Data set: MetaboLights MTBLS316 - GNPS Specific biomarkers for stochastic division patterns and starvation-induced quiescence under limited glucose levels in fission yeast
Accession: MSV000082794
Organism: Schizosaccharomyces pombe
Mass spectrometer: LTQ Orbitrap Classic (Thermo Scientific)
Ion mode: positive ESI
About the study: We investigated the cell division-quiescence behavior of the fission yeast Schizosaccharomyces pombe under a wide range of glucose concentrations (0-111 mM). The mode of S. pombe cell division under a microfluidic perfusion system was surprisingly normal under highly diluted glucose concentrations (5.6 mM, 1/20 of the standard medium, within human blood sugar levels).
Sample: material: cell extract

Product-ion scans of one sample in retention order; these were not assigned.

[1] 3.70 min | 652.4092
591.3556=1000 547.3304=769 353.2159=562 397.2423=507 309.1896=418 441.2678=396
503.3046=272 529.3187=264 485.2945=250 265.1646=246 617.3726=207 371.2256=178
459.2795=173 415.2522=156

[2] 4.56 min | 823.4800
412.2451=1000 413.2479=506 394.2343=337 395.2375=183 515.3438=105 516.3472=68
426.2605=52 427.2646=24 335.1592=12 764.4077=11

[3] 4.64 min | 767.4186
384.2135=1000 366.2035=322 487.3118=133 398.2287=49

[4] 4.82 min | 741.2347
569.1514=1000 696.2173=220 398.0868=216 695.2305=203 713.2458=177 512.1327=171
541.1557=139 455.1089=130 370.0952=115 197.0293=109 568.1708=104 586.1725=91
235.7994=58 636.1674=54

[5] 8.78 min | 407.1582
362.1006=1000 287.0688=147 110.0004=146 197.0327=109 344.0902=82 290.7138=59
159.0109=56 250.0653=55 389.6985=55 217.2608=52 241.0524=46

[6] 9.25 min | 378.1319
231.0792=1000 110.0000=142 197.0345=130 303.0995=75 141.9666=52 269.0306=51
317.3110=49 369.8968=48 93.8990=48 247.2453=47 252.7233=47 124.9080=43
358.3341=40

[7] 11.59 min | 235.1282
190.0706=1000 172.0600=179 197.0415=103 110.0020=96 130.0503=49 208.0027=43
213.8972=42 137.9024=41 77.0038=38 95.8765=38 196.1287=38

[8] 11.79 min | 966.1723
664.1166=1000 524.0556=587 542.0677=490 844.1299=103 428.0361=46 303.0005=39
309.7571=29 364.4512=29 546.1130=28 627.9081=28 509.9349=28 940.0219=28
314.0215=27

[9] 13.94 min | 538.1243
334.0513=1000 409.0834=449 306.0557=368 231.0421=235 317.0233=145 197.0487=106
504.1049=74 410.9627=61 298.3695=59 409.9699=59 192.1610=44 380.2460=43
309.0974=43 225.9019=38

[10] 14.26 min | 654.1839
562.1250=1000 525.1415=904 487.0931=372 619.1512=248 355.0732=167 508.1143=167
433.0838=117 358.0522=99 421.0852=90 381.0918=83 197.0397=83 534.1240=80
618.1622=79 459.0976=79

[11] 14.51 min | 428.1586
299.1168=1000 197.0400=153 110.0036=140 409.9630=68 187.8620=63 398.8896=57
295.3415=56 120.9784=56 290.0796=53 195.0222=52 179.1184=48 227.0582=47

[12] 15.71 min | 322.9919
207.0049=1000 127.0385=173 225.0155=117 197.0395=88 281.8875=85 110.0052=81
109.0275=53 98.9178=37 185.1487=33

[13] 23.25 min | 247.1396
175.1185=1000 110.0057=203 197.0393=147 67.0693=67 147.0256=67 166.0943=66
229.2516=65 119.9895=55
